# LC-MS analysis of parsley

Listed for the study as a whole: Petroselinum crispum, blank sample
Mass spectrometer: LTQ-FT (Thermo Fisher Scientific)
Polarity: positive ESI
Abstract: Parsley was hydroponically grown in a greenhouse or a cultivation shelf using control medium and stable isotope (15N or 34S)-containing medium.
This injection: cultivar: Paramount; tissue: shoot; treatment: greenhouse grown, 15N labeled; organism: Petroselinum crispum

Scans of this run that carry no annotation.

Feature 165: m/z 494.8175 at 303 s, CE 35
221.1056	2
243.1389	1
407.2529	1
437.2525	1
453.8082	100
470.3163	2
471.1124	8
471.7303	3
473.3874	1

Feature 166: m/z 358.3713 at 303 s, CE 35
102.0849	2
106.0321	5
196.0538	1
286.3035	3
296.3303	2
312.3557	4
316.9139	4
323.3205	1
328.2280	2
330.2632	2
331.1095	2
336.0871	2
337.2796	8
338.1010	1
340.3942	100
341.1928	3

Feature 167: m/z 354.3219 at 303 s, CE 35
111.0168	2
129.0491	2
274.3445	2
292.8722	1
295.2767	4
308.1441	1
311.3449	5
313.1989	100
330.9913	41
333.3966	2
334.1009	2
336.1141	10

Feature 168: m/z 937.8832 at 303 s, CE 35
431.1648	19
434.9068	39
449.2729	100
837.7890	39
887.1719	51
919.4699	28

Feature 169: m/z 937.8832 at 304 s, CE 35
431.1802	22
634.9602	96
866.3215	100
929.8279	24

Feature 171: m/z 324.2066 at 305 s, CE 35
212.1188	4
268.1616	100

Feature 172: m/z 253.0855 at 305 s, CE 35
88.9750	4
102.9718	3
128.9664	13
133.0560	10
150.9825	100
152.0446	5
161.2064	3
165.1580	4
166.9966	3
183.0929	3
185.2393	3
189.1495	5
195.0634	30
197.1097	13
207.1118	16
211.8834	50
217.2433	6
225.0065	18
226.0148	3
232.0899	8
235.0554	33
238.0914	12

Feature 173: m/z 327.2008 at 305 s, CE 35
133.0423	100
153.1670	3
174.8893	3
177.0855	42
215.0028	6
221.0078	28
233.1677	3
239.2122	25
250.9903	23
265.1735	9
270.1898	15
281.0202	4
283.1786	22
284.1635	4
285.2242	6
285.9396	12
296.3261	42
297.3600	14
298.2716	20
299.2619	9
309.2386	45
310.3252	6

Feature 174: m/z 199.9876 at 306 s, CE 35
95.0779	1
97.0332	1
158.8468	100
171.1187	1
176.8310	1
182.1498	2

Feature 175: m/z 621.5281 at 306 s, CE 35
211.1999	12
221.2784	8
255.3134	17
260.9522	8
262.1992	7
313.0620	100
337.2468	11
340.6559	17
355.2313	9
367.0842	8
370.3698	17
371.0150	56
404.4404	13
407.2094	15
447.2299	5
465.4135	5
473.5374	7
574.9766	8
580.8724	9
585.8511	11
602.9481	23
604.1422	19

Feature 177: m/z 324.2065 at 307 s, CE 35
212.0115	3
268.1346	100

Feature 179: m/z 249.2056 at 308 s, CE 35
100.9951	6
105.0387	1
114.8988	31
116.9332	13
133.1559	3
136.9975	1
159.0513	2
172.9526	100
174.8783	11
176.9844	1
191.0006	1
193.0653	4
203.0783	26
205.2190	2
207.2031	4
208.1296	3
221.0070	5
231.0382	23
234.0238	1

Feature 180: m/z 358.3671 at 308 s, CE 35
106.0717	3
286.3331	5
314.3114	5
340.3488	100
341.2578	5

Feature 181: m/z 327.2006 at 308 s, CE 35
133.0233	100
153.0001	3
174.9832	6
176.9994	33
194.9847	4
214.9362	9
221.0771	30
233.0389	5
239.2029	20
250.9714	23
265.2773	10
267.1142	3
269.3295	6
270.1935	11
271.1005	3
282.2230	3
283.1108	18
285.7000	14
291.1848	4
295.3083	3
298.3446	32
309.1818	36

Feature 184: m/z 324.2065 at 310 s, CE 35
212.1211	2
268.1666	100

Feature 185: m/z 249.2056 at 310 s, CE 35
100.9168	4
114.8537	29
116.9847	13
120.9581	1
135.0427	2
143.9333	1
159.0168	1
172.9278	100
175.0399	7
190.9789	2
192.9918	4
203.0673	20
204.9582	2
206.9470	1
207.8859	2
221.1321	9
231.1011	19
241.7586	1

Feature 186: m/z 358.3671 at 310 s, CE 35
101.8598	2
105.9722	3
286.2971	3
296.3149	4
312.3735	5
314.3851	6
316.8754	2
340.3598	100

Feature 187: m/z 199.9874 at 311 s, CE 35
122.0863	1
154.0302	1
158.8819	100
172.0529	1
181.0759	1
182.0646	3

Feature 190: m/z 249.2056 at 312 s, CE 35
101.0331	4
114.9018	32
116.9838	13
134.9272	2
137.0504	1
159.0556	2
160.9809	2
173.0141	100
174.9087	8
188.8685	2
191.0688	2
192.9272	3
203.0385	15
205.1587	2
208.0222	2
213.0950	2
221.0816	6
230.9866	20

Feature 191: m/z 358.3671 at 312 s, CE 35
106.0590	3
312.3542	6
316.7516	2
340.3916	100
341.2773	5

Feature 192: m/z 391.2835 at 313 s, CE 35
120.9195	2
138.8251	2
148.9099	100
149.9583	65
167.0495	27
168.0558	11
178.9609	2
230.0310	2
260.2818	12
260.9066	3
280.2482	12
302.8251	4
314.1694	2
319.8088	3
339.2130	4
351.1074	11
351.8294	2
362.2799	3
364.1506	4
365.2996	5
374.2285	4
381.2773	3

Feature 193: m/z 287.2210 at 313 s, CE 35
122.0190	6
152.9530	5
175.0178	14
187.0068	5
199.0834	4
200.9011	4
202.9844	33
211.1517	6
215.2681	11
222.9579	21
225.0851	18
227.0172	8
240.9684	39
242.2357	17
243.0359	13
244.0968	4
245.9219	23
251.2080	9
258.9892	20
264.0670	6
269.2400	100
270.2457	6

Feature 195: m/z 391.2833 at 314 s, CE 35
148.9369	100
149.9686	41
166.9319	24
167.9586	16
206.0961	1
230.9523	1
254.9373	2
279.1956	24
280.1614	26
286.3151	1
287.1213	2
304.2426	3
309.2986	2
318.2057	3
323.2013	3
347.1620	3
348.1115	2
351.0945	8
361.1792	1
365.1326	2
374.1109	9
374.7412	2

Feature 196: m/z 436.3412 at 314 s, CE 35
148.9842	3
278.9337	3
358.0589	1
390.2386	10
391.0383	100
395.0452	3
418.0361	2
418.8617	1

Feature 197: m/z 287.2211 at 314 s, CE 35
125.0248	11
149.1674	7
154.0594	6
161.0401	5
174.9056	8
176.0882	4
180.8838	6
189.0475	13
201.9930	7
203.0632	55
217.1977	16
225.0872	29
226.9575	13
229.0677	10
231.1736	17
240.7544	14
245.2980	10
245.9336	6
265.9429	7
269.2363	100
270.0544	7
272.1531	16

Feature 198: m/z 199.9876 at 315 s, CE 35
83.0506	2
98.0304	1
126.0613	1
158.9585	100
172.1215	1
182.1273	4

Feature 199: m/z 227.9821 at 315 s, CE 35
169.0214	1
175.1420	2
182.2293	1
186.8159	100
191.0981	1
193.1031	2
199.0254	1
200.1044	1
209.2263	4
210.1747	6
211.1078	3

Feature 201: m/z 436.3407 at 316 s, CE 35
148.9423	5
296.1835	1
352.9908	2
390.9223	100
419.2614	4

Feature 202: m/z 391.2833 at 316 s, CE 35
121.0594	3
148.9496	100
150.0350	62
166.9444	17
167.9508	8
195.0474	2
202.8951	1
234.2018	1
255.0795	3
258.9128	3
260.0974	13
260.9989	7
279.0299	32
279.9421	37
301.3184	8
302.8817	3
312.0905	1
314.1580	3
346.0206	3
351.3664	5
365.0488	5
374.1546	7

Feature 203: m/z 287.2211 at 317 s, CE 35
114.9008	7
123.0704	4
161.2003	4
163.2144	6
175.0396	11
189.0152	14
198.9553	10
202.1040	9
202.9886	32
213.1471	10
215.1526	5
222.9789	9
225.0074	19
226.8960	8
229.0430	6
241.1656	20
242.0292	4
259.0114	11
268.3094	100
269.2647	90
270.2096	6
272.0977	5

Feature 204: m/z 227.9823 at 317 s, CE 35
168.9260	1
170.1940	1
175.1669	2
182.0757	2
182.8161	1
186.9321	100
191.1194	1
193.1163	3
209.2471	5
210.1614	4
211.1544	3

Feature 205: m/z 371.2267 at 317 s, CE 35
133.0204	100
146.9413	3
177.0443	65
178.9653	3
184.9464	2
216.1812	2
221.0619	15
237.9726	3
239.1367	8
265.1692	22
267.2426	6
283.1798	38
309.2752	20
311.6834	5
315.3547	3
324.9945	13
327.3103	38
329.8984	4
343.3082	3
353.3908	24
354.3199	4
355.1826	13

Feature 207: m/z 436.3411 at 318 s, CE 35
149.0728	1
163.9007	1
260.8181	1
390.1897	8
390.9441	100
394.8203	3
418.1842	3

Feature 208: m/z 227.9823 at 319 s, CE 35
175.0431	1
182.1781	2
186.8375	100
193.1741	2
209.0493	4
210.0233	4
211.0193	2

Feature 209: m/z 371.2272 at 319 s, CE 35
133.0949	100
175.0519	5
177.0507	63
179.0438	3
184.9284	3
195.1352	5
205.0175	3
217.9300	3
221.0525	26
259.1033	8
265.1619	30
283.2185	43
298.0231	3
307.2634	4
308.7649	19
312.2800	3
327.1725	25
330.0768	7
339.3579	4
353.2731	34
354.3745	10
355.1219	20

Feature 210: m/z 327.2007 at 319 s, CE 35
98.8578	4
133.0716	100
174.8766	10
177.0741	40
215.1100	9
221.0416	20
227.9075	4
232.9818	12
239.1946	19
251.0499	42
265.2113	7
269.3192	7
270.1598	17
281.2095	9
282.2462	6
283.2004	15
285.2643	7
285.9904	11
298.3656	30
299.3694	14
309.2682	43
310.2733	5

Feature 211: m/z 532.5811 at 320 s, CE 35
196.0581	3
255.2556	2
266.8262	2
282.3453	100
283.3085	13
294.3370	3
338.0415	3
420.0081	1
457.2667	1
460.7056	1
484.5538	1
487.3188	1
490.9384	1
491.8635	3
497.2766	2
504.7922	2
514.9850	9

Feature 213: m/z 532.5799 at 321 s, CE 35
224.1306	7
283.2942	100
340.4225	5
341.2999	5
379.1028	5
402.6891	10
416.4357	5
432.7042	8
435.7295	14
453.6993	5
455.2850	14
457.8173	5
459.4260	10
471.3901	15
474.2877	4
486.0745	71
487.7968	6
491.1042	7
492.7876	13
504.4531	9
505.2365	7
515.2905	14

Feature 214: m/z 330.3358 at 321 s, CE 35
102.0117	4
106.0249	6
268.3321	4
284.1715	4
285.1603	2
286.3571	6
288.8525	5
312.3186	100
313.1700	5

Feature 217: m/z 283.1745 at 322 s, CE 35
89.0418	55
95.0595	13
109.0600	15
133.0299	94
135.0312	29
137.0940	8
149.1570	15
151.1242	8
162.9867	11
177.0429	78
191.0901	7
195.1279	25
213.1954	17
223.0741	13
227.0072	8
236.9818	10
239.1409	14
241.2466	18
242.0376	18
247.1646	40
262.9200	8
265.1156	100

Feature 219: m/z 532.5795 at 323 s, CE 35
250.2296	2
280.2939	13
282.2745	100
283.3049	25
338.3906	2
378.2186	2
411.0335	4
416.4413	3
419.7780	3
457.1999	1
474.3085	1
483.7277	3
486.0803	6
486.9039	4
488.1675	2
490.9532	5
491.7217	4
497.4621	3
514.9323	9
515.5930	2
517.8926	4
530.8182	2

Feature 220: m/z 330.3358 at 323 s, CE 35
102.0374	3
106.0414	6
245.1814	1
271.0478	2
286.3597	6
288.7556	5
312.3812	100

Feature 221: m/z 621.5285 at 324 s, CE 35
213.0993	13
250.8810	10
254.7948	94
311.6619	16
313.1624	94
369.9840	34
371.2631	50
486.9525	15
550.4507	13
561.4104	12
563.1570	12
577.7215	13
584.8957	77
590.0886	14
603.7309	100

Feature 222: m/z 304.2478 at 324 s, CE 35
141.1452	2
188.0036	2
194.1039	2
198.8897	2
219.0350	3
219.8193	7
226.1243	3
238.2917	3
241.1907	4
241.9159	3
245.0974	4
258.1148	13
258.9817	18
262.8732	100
263.8554	19
268.1157	3
275.2601	8
276.1893	8
280.8135	11
286.1916	31
286.8510	19
292.2661	7

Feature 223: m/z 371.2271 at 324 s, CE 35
132.9066	93
146.9596	6
177.0928	100
195.1953	3
220.9796	16
239.2772	7
240.9010	3
259.1088	5
265.1711	38
267.1889	6
283.1367	43
309.3398	20
310.3882	34
312.0380	5
325.0754	12
327.2101	38
329.7608	9
341.3580	3
343.0676	4
344.3658	4
353.0248	35
354.9051	9

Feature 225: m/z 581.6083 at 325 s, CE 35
169.0436	3
213.2448	5
242.8399	3
255.3138	9
256.2217	14
296.2371	6
297.2228	5
311.3019	5
365.2110	4
367.2507	4
398.6537	7
427.3856	5
484.3868	5
490.9061	6
500.8602	3
509.2955	4
521.3900	5
534.1571	7
545.6943	4
562.8226	17
564.2169	100

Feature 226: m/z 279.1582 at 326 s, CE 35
95.0643	6
106.8802	8
121.0722	6
146.9233	5
148.9602	86
177.1469	9
186.8715	7
191.0504	5
193.0870	8
201.2096	6
219.1150	5
219.8104	5
221.2227	13
223.0385	16
232.9682	24
236.9673	22
237.9666	7
251.2162	21
258.0774	8
261.0584	100
262.3085	9
270.1741	8

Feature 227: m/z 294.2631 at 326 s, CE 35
249.0515	100
252.9306	4
267.1249	1
276.0519	5
277.0823	2

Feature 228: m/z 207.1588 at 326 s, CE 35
88.9609	19
96.9262	1
100.8967	3
106.9399	2
118.9924	3
133.0267	60
136.9986	1
145.0630	29
146.9451	3
149.0773	2
151.0573	100
161.0761	5
163.0093	4
165.1426	4
166.0471	4
176.0417	3
178.8670	4
189.0941	23
191.1681	2

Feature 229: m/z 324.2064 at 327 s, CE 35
212.0796	2
213.1056	3
268.1416	39
269.1594	100
283.0337	1
283.9623	1
296.6762	1
297.2983	2
307.0738	7

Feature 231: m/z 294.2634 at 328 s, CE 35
172.8053	2
176.9814	1
231.2110	1
248.9612	100
252.9511	4
266.1447	2
270.9236	1
275.9503	5
277.0601	2

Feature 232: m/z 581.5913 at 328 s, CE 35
265.3041	9
271.2335	5
296.6761	5
343.3834	6
366.9639	25
370.9201	8
383.1915	6
399.1911	10
510.3336	7
522.0181	5
535.8616	6
538.7381	6
563.6084	47
564.2784	100

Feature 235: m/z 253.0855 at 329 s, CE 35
88.9849	5
133.0592	6
140.9682	5
147.1215	4
151.0862	53
167.0433	7
170.9562	3
173.0531	6
175.0123	4
177.0609	9
179.1678	4
195.1149	34
197.1316	19
207.1073	16
208.2184	20
209.9550	4
211.9897	72
217.0381	7
225.1473	34
235.1021	100
236.0778	10
238.0864	13

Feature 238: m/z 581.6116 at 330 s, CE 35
177.1830	13
182.8420	8
235.0938	11
243.2971	19
311.6782	17
313.0189	20
314.0819	7
324.1042	8
367.2495	7
371.3981	9
451.1217	15
503.4003	7
535.0137	10
553.8482	17
564.1697	100

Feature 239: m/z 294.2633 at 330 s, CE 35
172.8670	1
248.9723	100
252.9021	6
266.1324	2
270.9267	1
276.0745	6
277.0998	2

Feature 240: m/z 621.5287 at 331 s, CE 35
254.9584	23
290.8366	11
313.0992	100
324.2735	7
329.0572	8
347.1801	6
349.3017	5
370.2095	3
371.0244	29
428.9919	5
541.9142	5
565.6025	7
602.7479	11
604.4362	19

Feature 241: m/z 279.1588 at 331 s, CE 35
91.0448	5
125.1082	3
143.0953	3
145.1601	6
149.0243	43
166.9603	8
171.9900	3
192.9709	8
195.2249	6
201.1599	7
204.1352	8
204.8430	100
207.1609	4
219.2715	6
220.0086	6
235.1310	9
237.0274	14
237.8774	13
243.2608	4
251.1310	6
261.1434	41
264.1993	6

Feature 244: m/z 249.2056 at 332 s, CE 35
100.9217	6
115.0194	30
116.9239	10
123.0072	2
132.8549	2
158.9099	1
172.9154	100
174.8544	12
189.1906	1
192.9936	3
202.9345	6
208.0652	2
221.0194	4
231.0485	10

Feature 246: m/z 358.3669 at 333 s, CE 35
101.9594	1
105.9349	2
312.3353	6
340.4117	100
341.3682	5

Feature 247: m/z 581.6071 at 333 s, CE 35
180.9865	17
236.8567	21
261.2121	9
309.2091	6
314.1877	28
367.0872	6
450.9484	19
495.7224	11
536.2106	23
549.6132	9
552.4775	8
560.6978	13
564.0580	100
